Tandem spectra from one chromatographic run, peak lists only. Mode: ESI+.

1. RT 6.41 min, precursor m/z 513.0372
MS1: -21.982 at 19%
Dominant, > 70 %: 276.0034. Minor, 10–30 %: 260.0326 214.9512. Trace, ≤ 10 %: 513.0342 167.9811 183.9558 257.9972 451.9816 276.0454.

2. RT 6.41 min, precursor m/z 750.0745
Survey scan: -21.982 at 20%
Dominant, > 70 %: 750.0738. Minor, 10–30 %: 513.0374 497.0615 275.9987. Trace, ≤ 10 %: 276.0080 689.0192 260.0167 689.0708 747.7549 214.9347.

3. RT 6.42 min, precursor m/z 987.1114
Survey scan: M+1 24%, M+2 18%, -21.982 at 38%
Dominant, > 70 %: 987.1220. Trace, ≤ 10 %: 734.0922 750.0776 734.1340 513.0310 497.0584 983.9855.

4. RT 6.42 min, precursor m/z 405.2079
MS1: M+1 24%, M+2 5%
Dominant, > 70 %: 405.2080. Major, 30–70 %: 175.1164. Minor, 10–30 %: 259.1360 158.0905 387.1822 74.0590. Trace, ≤ 10 %: 70.0621 213.0784 112.0812 144.0709.

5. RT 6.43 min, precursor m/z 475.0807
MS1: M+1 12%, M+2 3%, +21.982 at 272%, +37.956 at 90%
Dominant, > 70 %: 260.0235. Major, 30–70 %: 198.9716. Trace, ≤ 10 %: 167.9720 242.0150 216.1312 129.1005 185.9874 186.0008 238.0484 242.0041.

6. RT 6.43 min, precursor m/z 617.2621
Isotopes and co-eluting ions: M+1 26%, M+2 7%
Dominant, > 70 %: 617.2638. Trace, ≤ 10 %: 471.2031 86.0959 497.0772 504.1766 615.3347 70.0597 203.0858 242.1069 260.0213.

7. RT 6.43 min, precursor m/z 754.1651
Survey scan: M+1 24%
Dominant, > 70 %: 754.1588 280.0945. Major, 30–70 %: 517.1195. Minor, 10–30 %: 104.1056. Trace, ≤ 10 %: 221.0258 221.0112 497.0427 525.0941 525.1134 617.2324.

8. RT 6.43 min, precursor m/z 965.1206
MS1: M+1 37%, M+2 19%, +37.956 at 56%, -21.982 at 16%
Dominant, > 70 %: 965.1180. Minor, 10–30 %: 750.0892. Trace, ≤ 10 %: 750.0507 904.0809 962.1125 750.1354 904.0133 566.9323 689.0228 728.1003.

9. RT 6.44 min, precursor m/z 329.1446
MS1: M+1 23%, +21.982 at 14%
Dominant, > 70 %: 197.0969. Major, 30–70 %: 151.1003 84.0623 98.9800 134.0634 136.0869 180.0789. Trace, ≤ 10 %: 80.9707 109.0712 123.0687.

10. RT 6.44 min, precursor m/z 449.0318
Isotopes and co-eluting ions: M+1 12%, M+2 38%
Dominant, > 70 %: 387.9872. Minor, 10–30 %: 356.9922 293.9732 449.0378. Trace, ≤ 10 %: 168.0066 293.9564 344.0045 375.0027 126.0547 287.9807.

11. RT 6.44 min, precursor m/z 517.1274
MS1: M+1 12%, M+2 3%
Dominant, > 70 %: 280.0922. Minor, 10–30 %: 221.0196. Trace, ≤ 10 %: 104.1041 260.0258 517.1291 86.0946 260.0416 387.9734 446.1570.

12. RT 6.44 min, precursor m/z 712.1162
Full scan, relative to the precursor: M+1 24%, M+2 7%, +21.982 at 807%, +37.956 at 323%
Dominant, > 70 %: 497.0584. Minor, 10–30 %: 712.1119. Trace, ≤ 10 %: 238.0375 436.0372 651.0483 194.9936 260.0167 280.0922 436.0078 589.9671.

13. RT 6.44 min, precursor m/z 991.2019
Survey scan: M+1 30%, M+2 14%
Dominant, > 70 %: 517.1323 734.1035 754.1703. Major, 30–70 %: 734.1264 104.0998 280.0992 517.1099 734.0654 754.1009 762.1603.

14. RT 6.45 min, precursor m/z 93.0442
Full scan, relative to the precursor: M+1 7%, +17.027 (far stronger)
Dominant, > 70 %: 66.0344. Major, 30–70 %: 93.0475.

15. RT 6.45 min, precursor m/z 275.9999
Dominant, > 70 %: 169.9886.

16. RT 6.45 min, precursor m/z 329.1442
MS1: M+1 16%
Dominant, > 70 %: 197.1087. Major, 30–70 %: 84.0584 151.0934 134.0683 136.0853. Minor, 10–30 %: 180.0732 80.9695 98.9800 120.0476 180.0902.

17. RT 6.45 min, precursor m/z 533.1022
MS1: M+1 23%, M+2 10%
Dominant, > 70 %: 280.0875 296.0707. Major, 30–70 %: 104.1099. Minor, 10–30 %: 236.9937 221.0154. Trace, ≤ 10 %: 104.0984.

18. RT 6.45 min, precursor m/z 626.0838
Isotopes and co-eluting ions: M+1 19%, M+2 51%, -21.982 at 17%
Dominant, > 70 %: 409.9485 626.0825. Major, 30–70 %: 389.0508 471.0292. Minor, 10–30 %: 389.0813. Trace, ≤ 10 %: 353.9374 565.0300 235.9845 275.9940 280.0757.

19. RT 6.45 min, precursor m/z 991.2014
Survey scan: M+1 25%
Dominant, > 70 %: 991.2056. Trace, ≤ 10 %: 754.1665 517.1259 754.1318 104.1027 734.0807 734.1074 754.1974 776.0141 988.1024.

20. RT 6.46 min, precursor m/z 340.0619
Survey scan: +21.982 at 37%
Dominant, > 70 %: 177.0332 162.0210. Major, 30–70 %: 164.0450 130.0490. Minor, 10–30 %: 85.0417 112.0439 120.0168 122.0249 131.0461. Trace, ≤ 10 %: 59.0633.

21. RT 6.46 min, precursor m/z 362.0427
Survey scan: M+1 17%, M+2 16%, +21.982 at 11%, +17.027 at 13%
Dominant, > 70 %: 186.0199 232.9977. Major, 30–70 %: 86.0959 166.0687 233.0149 344.0800 362.0385 70.0644 152.0258 163.0601.

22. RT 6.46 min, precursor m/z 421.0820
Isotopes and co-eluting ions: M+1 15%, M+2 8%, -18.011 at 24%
Dominant, > 70 %: 177.0294. Major, 30–70 %: 235.0270 136.0344 215.0500 235.0140 243.0479. Minor, 10–30 %: 131.0461 140.0146 170.0216 206.0563.

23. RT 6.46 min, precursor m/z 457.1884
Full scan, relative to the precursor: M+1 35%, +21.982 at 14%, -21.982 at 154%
Dominant, > 70 %: 280.0898 243.0917. Major, 30–70 %: 198.9695 221.0216 358.1081 123.0531 166.0108 198.9874. Minor, 10–30 %: 104.1041 143.0270.

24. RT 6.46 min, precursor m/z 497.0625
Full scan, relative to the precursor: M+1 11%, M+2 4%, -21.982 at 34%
Dominant, > 70 %: 260.0235. Minor, 10–30 %: 198.9755 167.9829. Trace, ≤ 10 %: 185.9950 436.0019 259.2332 242.0150 280.0804 374.9455.

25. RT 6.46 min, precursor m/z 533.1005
Dominant, > 70 %: 296.0827. Major, 30–70 %: 280.0851 280.1015 104.1084. Minor, 10–30 %: 236.9958 221.0237. Trace, ≤ 10 %: 221.0049.

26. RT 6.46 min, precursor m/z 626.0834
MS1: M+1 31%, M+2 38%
Dominant, > 70 %: 409.9769 389.0452. Major, 30–70 %: 471.0139. Trace, ≤ 10 %: 565.0399 275.9823 275.9940 280.0921 295.0318 353.9189 389.1478.

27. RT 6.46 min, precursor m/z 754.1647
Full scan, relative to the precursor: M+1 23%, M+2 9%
Dominant, > 70 %: 280.0898. Minor, 10–30 %: 517.1321 104.1041 517.1577. Trace, ≤ 10 %: 221.0112 221.0237 497.0395 751.8604 280.1321 497.0802.

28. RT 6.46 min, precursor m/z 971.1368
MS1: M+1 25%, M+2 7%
Dominant, > 70 %: 971.1341. Trace, ≤ 10 %: 734.0881 910.0692 968.0755 497.0520 497.0771 910.0947 968.1236.

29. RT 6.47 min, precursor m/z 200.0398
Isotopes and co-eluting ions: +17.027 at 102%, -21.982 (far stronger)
Dominant, > 70 %: 98.9813. Major, 30–70 %: 72.0819 117.9506 129.0957 139.0718 165.0851.

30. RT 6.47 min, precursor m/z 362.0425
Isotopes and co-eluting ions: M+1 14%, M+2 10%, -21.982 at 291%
Dominant, > 70 %: 232.9999 285.0052. Major, 30–70 %: 86.0933 152.0293 184.0034 186.0257 200.0414 236.0708 266.1042 266.9874.

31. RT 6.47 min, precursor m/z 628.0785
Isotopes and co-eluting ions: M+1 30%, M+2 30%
Dominant, > 70 %: 411.9710 628.0811 411.9453 391.0378. Major, 30–70 %: 391.0601 473.0044. Minor, 10–30 %: 269.1063 410.9591 473.0563 477.0011.

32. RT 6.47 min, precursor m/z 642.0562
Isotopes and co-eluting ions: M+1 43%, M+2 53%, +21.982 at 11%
Dominant, > 70 %: 405.0099 405.0326. Major, 30–70 %: 425.9376 486.9811 389.0480. Minor, 10–30 %: 280.0827 487.0308 136.0590 243.1246 366.0280.

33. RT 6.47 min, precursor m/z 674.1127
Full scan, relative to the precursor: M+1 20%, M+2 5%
Dominant, > 70 %: 674.1100. Major, 30–70 %: 437.0823. Minor, 10–30 %: 497.0489 538.9891 396.9482 497.0708 280.0992 437.1058. Trace, ≤ 10 %: 136.0688 184.0740.

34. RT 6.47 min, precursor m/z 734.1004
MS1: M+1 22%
Dominant, > 70 %: 497.0677. Minor, 10–30 %: 260.0257 673.0597 579.0109 672.9977 673.0889 731.7865. Trace, ≤ 10 %: 391.0351 392.0305 497.1209.

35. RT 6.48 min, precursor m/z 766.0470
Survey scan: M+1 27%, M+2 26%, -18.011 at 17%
Dominant, > 70 %: 766.0406. Major, 30–70 %: 513.0308. Minor, 10–30 %: 276.0010 513.0150 291.9696 529.0039.

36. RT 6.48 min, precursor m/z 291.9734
Dominant, > 70 %: 84.0662 121.0258 129.0591.

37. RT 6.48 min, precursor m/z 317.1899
Dominant, > 70 %: 203.1620. Major, 30–70 %: 86.0959 143.1179 167.0028.

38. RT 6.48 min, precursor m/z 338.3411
Dominant, > 70 %: 146.9866. Major, 30–70 %: 43.0174 79.0577 83.0809 86.0907 111.0793 114.0446 128.0998 139.1166.

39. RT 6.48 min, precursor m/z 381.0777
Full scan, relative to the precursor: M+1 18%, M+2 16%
Dominant, > 70 %: 182.0189. Major, 30–70 %: 182.0360 168.0012. Minor, 10–30 %: 276.0642 276.0945 291.0773 164.9877 165.9928 180.0017 226.0176.

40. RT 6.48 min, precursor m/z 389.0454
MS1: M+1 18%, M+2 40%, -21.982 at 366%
Dominant, > 70 %: 235.9976. Major, 30–70 %: 233.9770 389.0399. Minor, 10–30 %: 251.0099 189.9891 187.9666 345.0584. Trace, ≤ 10 %: 168.0012 187.9820 251.9904.

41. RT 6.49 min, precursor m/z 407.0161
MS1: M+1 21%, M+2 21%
Dominant, > 70 %: 253.9662. Major, 30–70 %: 251.9502. Minor, 10–30 %: 207.9590 268.9728 40.9588 74.0566 235.9976 333.9998 362.0949 363.0475.

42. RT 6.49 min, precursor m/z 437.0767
Dominant, > 70 %: 200.0415. Minor, 10–30 %: 198.9736 260.0191 260.0350 167.9739 260.0440 282.0430.

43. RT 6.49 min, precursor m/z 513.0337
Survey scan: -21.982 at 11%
Dominant, > 70 %: 275.9965. Minor, 10–30 %: 260.0078 260.0214 513.0312.

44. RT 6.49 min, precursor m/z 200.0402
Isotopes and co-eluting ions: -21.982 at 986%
Dominant, > 70 %: 72.0831 98.9758 137.0888. Major, 30–70 %: 73.9551 81.0479 110.0715 111.0956 119.0060 129.1022 183.0916.

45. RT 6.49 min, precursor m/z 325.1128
Dominant, > 70 %: 124.0841 170.0804 170.0950.

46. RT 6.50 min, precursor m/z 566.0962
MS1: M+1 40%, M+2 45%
Dominant, > 70 %: 389.0344. Minor, 10–30 %: 411.0049 411.0277. Trace, ≤ 10 %: 296.9613 370.0477 370.0666 200.0375 365.0208 387.8131 410.9622.

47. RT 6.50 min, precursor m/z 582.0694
Dominant, > 70 %: 405.0244 426.9884. Major, 30–70 %: 389.0399 404.9961 405.1290 427.0378. Minor, 10–30 %: 216.0136 260.0237 367.0559 386.0081.

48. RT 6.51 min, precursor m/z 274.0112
Dominant, > 70 %: 140.9740. Major, 30–70 %: 70.0656 83.0654 168.9879 121.0288 142.9900 152.9733 167.9847 169.9904 170.0069.

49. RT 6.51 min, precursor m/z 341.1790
Dominant, > 70 %: 192.0710 234.0865 200.0374. Major, 30–70 %: 70.0633 116.0642 116.0733 155.0783 180.1128 200.0513 209.0911.

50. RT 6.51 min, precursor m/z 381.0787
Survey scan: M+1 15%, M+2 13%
Dominant, > 70 %: 182.0207. Major, 30–70 %: 165.9873 168.0084 182.0396 276.0780 293.0968 308.0641. Minor, 10–30 %: 138.9740 152.9872 162.0175.

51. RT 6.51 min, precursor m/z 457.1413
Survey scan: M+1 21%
Dominant, > 70 %: 280.0992. Major, 30–70 %: 221.0279 104.1070. Minor, 10–30 %: 200.0433 198.9636 198.9794. Trace, ≤ 10 %: 200.0513 86.1011 200.0255 231.9907.

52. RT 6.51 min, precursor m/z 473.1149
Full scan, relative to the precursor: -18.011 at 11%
Dominant, > 70 %: 221.0195 296.0658 104.1070. Major, 30–70 %: 236.9915 280.0968 391.0573. Minor, 10–30 %: 200.0394 280.0827 296.0899 411.0303.

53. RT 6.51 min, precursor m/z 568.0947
Dominant, > 70 %: 391.0378. Major, 30–70 %: 391.0795. Minor, 10–30 %: 413.0184 413.0413. Trace, ≤ 10 %: 200.0354 276.0056 390.0464 412.9984 413.0984.

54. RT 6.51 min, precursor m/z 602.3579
Dominant, > 70 %: 260.0280. Major, 30–70 %: 70.0621 86.0907 554.2328 574.6537 87.1028 110.0641 195.1133 203.0797 326.1315.

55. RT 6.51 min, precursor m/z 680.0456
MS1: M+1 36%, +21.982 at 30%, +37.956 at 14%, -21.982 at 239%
Dominant, > 70 %: 545.0020 680.0408. Major, 30–70 %: 350.9853. Minor, 10–30 %: 351.0195 374.0345 374.0100 412.9499 430.9609 430.9784 526.9826.

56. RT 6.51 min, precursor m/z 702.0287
Dominant, > 70 %: 702.0230. Minor, 10–30 %: 350.9958. Trace, ≤ 10 %: 280.0874 374.0182 374.0291 465.1432 503.2997 546.9425 680.0408 692.8160.

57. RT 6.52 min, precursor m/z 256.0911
Dominant, > 70 %: 104.1070. Major, 30–70 %: 124.9967. Minor, 10–30 %: 71.0714 83.0513 86.0920 124.9857 168.9861.

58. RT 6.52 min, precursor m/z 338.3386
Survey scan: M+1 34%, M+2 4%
Dominant, > 70 %: 69.0717 95.0781 109.1020 114.0895 221.0216 296.3511.

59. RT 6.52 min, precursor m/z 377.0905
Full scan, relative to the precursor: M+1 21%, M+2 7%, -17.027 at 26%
Dominant, > 70 %: 200.0433. Trace, ≤ 10 %: 117.9826 141.9786.

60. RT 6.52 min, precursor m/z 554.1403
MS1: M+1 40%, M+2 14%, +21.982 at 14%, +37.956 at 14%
Dominant, > 70 %: 377.0818 200.0314 399.0564 399.0761. Minor, 10–30 %: 200.0573 377.0954 377.1145.

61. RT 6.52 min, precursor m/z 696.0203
Dominant, > 70 %: 560.9588 696.0154. Major, 30–70 %: 70.0621 201.1001 366.9938 550.2668 560.9755 581.7834 581.8072 677.9976.

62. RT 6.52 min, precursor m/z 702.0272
Dominant, > 70 %: 280.0874 350.9958 351.0037. Major, 30–70 %: 104.1041 373.9991 374.0372 503.3218.

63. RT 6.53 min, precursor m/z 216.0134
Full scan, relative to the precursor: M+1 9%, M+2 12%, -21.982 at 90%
Dominant, > 70 %: 44.0503. Minor, 10–30 %: 62.0584 70.0622 98.9843.

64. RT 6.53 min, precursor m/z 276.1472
Dominant, > 70 %: 84.0765 85.0314. Major, 30–70 %: 60.0393 130.0861. Minor, 10–30 %: 102.0910 103.0431 115.0432 129.0991 130.0524 57.0271.

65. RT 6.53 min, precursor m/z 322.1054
Dominant, > 70 %: 130.0476. Major, 30–70 %: 90.0347 129.0623 176.0308.

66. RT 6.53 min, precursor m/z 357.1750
Dominant, > 70 %: 70.0645. Major, 30–70 %: 116.0689 116.0780 185.0975. Minor, 10–30 %: 86.0908 147.1026 155.0680 155.0768 176.0252 176.9885.

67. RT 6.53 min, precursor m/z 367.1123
Dominant, > 70 %: 168.0049. Minor, 10–30 %: 367.1154. Trace, ≤ 10 %: 250.0647 262.0626 165.9893 277.0856 150.9813 262.0785 260.0442 279.0868.

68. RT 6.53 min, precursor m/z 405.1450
Dominant, > 70 %: 251.9682. Minor, 10–30 %: 249.9558 375.1446 175.1147 205.9618 285.1075. Trace, ≤ 10 %: 165.0546 219.0791 249.9736 315.1039.

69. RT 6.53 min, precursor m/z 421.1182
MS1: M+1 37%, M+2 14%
Dominant, > 70 %: 391.1161 235.0574. Major, 30–70 %: 177.0353 136.0362 235.0316. Minor, 10–30 %: 142.0323 215.0462 216.0199 222.0363 235.0746.

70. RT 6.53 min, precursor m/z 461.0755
Dominant, > 70 %: 443.1350. Major, 30–70 %: 176.0122 431.1394 443.0493 443.0877 267.0497 431.1190 431.1598 443.1823.

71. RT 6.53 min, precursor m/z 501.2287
Dominant, > 70 %: 501.2344. Major, 30–70 %: 200.0396 404.1823 155.0768 157.0974 185.0879 260.1122 299.1254 317.1377 386.1740.

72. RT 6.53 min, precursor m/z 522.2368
Dominant, > 70 %: 204.0905 367.0696. Major, 30–70 %: 70.0645 126.0501 186.1141 186.1275 302.1320 367.1180.

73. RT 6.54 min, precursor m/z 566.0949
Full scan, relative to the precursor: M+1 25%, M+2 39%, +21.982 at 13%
Dominant, > 70 %: 389.0485. Major, 30–70 %: 411.0222. Minor, 10–30 %: 566.0866. Trace, ≤ 10 %: 200.0336 370.0533 425.0541 536.1649 548.1993.

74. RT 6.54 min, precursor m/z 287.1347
Dominant, > 70 %: 70.0645. Major, 30–70 %: 81.0277 98.9787 127.0809 166.9974 168.0013.

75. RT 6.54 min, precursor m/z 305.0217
Dominant, > 70 %: 110.0686.

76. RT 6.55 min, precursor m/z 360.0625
Dominant, > 70 %: 85.0262 91.0402 145.0476 163.0603. Major, 30–70 %: 127.0381 61.0265 69.0274 89.0680 97.0256 99.0430.

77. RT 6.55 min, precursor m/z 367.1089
Dominant, > 70 %: 168.0068. Major, 30–70 %: 367.1127. Minor, 10–30 %: 165.9838 250.0558 150.9762 262.0558. Trace, ≤ 10 %: 250.0691 277.0739 323.0760 146.0155.

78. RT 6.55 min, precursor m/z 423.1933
Dominant, > 70 %: 266.1068 308.1212. Major, 30–70 %: 200.0396 266.0930 308.1311 308.1409 167.9977 237.0566 266.1205 278.1251.

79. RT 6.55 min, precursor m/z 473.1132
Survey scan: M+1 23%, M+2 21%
Dominant, > 70 %: 280.1066 296.0637. Major, 30–70 %: 104.1100 221.0219 236.9788. Minor, 10–30 %: 86.0921 104.0971 215.9993 216.0220 236.9982.

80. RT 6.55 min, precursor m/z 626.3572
Dominant, > 70 %: 626.3574. Minor, 10–30 %: 371.1083 409.9631 582.3198 608.3557 159.0869 389.0402 409.9774 449.0710 470.9839.

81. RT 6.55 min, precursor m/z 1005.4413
Dominant, > 70 %: 1005.4278. Minor, 10–30 %: 216.0075 626.3398 996.4030 996.8954.

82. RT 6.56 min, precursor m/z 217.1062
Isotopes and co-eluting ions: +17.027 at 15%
Dominant, > 70 %: 84.0391 111.0423. Major, 30–70 %: 83.0489 98.9856 126.0880 130.1165.

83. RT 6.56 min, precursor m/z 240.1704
Dominant, > 70 %: 72.0736.

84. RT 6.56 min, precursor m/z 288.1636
Dominant, > 70 %: 99.0388 129.1038 184.0818.

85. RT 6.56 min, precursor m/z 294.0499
Dominant, > 70 %: 203.0519. Major, 30–70 %: 46.0678 116.0204 146.0257. Minor, 10–30 %: 86.0868 100.0159 146.0155 162.0248 165.9928 230.1389.

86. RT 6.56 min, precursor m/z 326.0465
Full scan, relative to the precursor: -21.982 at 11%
Dominant, > 70 %: 74.0059 85.0379 147.9970 161.9783 177.0259.

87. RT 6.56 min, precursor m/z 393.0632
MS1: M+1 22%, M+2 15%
Dominant, > 70 %: 216.0178. Major, 30–70 %: 216.0260 239.9842. Minor, 10–30 %: 191.9563 200.0217 200.0495 237.9727 312.0084 333.1812.

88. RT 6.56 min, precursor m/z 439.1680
Dominant, > 70 %: 177.0334 282.0879 324.1022 439.1622. Major, 30–70 %: 277.0785 324.1275 421.0797 439.1740.

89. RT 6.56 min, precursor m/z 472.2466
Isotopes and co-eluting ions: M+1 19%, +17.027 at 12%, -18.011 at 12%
Dominant, > 70 %: 472.2472. Major, 30–70 %: 70.0633 183.0689 211.1139 329.2020 375.1962.

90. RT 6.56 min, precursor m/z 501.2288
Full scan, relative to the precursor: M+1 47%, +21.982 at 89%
Dominant, > 70 %: 501.2248. Major, 30–70 %: 127.0872 145.0509 200.0415 224.0951 260.1143 289.0240 299.1302 414.1476.

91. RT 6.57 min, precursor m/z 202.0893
Dominant, > 70 %: 72.0831.

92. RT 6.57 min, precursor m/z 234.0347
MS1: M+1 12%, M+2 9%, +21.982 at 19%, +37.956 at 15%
Dominant, > 70 %: 123.0532. Major, 30–70 %: 155.0645 173.0844 42.0342 55.0548 59.0558 101.0515 104.9878 110.0730 111.0349.

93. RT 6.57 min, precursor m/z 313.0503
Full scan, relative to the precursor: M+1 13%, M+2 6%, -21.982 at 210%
Dominant, > 70 %: 104.9893. Major, 30–70 %: 104.9965 158.0817.

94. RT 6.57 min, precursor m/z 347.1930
Dominant, > 70 %: 147.1077. Major, 30–70 %: 70.0610 84.0804 130.0892 192.0732 129.0974 130.0796.

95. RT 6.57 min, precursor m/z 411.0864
Dominant, > 70 %: 256.0194 196.0037. Major, 30–70 %: 200.0296. Minor, 10–30 %: 174.0155 238.0052.

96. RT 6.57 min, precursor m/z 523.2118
Dominant, > 70 %: 523.2092. Minor, 10–30 %: 70.0680.

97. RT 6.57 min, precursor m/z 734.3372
Dominant, > 70 %: 734.3478. Minor, 10–30 %: 733.7995 734.1650 734.2792 734.4125 733.8452 734.1917 734.8353.

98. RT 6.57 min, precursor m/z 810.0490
Dominant, > 70 %: 810.0528. Trace, ≤ 10 %: 704.6921 807.5071.

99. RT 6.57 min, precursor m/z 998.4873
Dominant, > 70 %: 998.4930. Minor, 10–30 %: 810.0568. Trace, ≤ 10 %: 809.6969 809.7449 810.0048 810.3768.

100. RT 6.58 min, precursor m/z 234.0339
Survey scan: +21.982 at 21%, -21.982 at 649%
Dominant, > 70 %: 111.0450. Major, 30–70 %: 45.0453 101.0598 123.0576 173.0766 45.0349 62.9860 80.0464 83.0385 83.0474.

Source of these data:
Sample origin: Homo sapiens
Mass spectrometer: ABI Sciex 6600 TripleTOF
Strain: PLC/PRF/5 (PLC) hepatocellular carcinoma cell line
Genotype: wild type
Material: Cultured cells
This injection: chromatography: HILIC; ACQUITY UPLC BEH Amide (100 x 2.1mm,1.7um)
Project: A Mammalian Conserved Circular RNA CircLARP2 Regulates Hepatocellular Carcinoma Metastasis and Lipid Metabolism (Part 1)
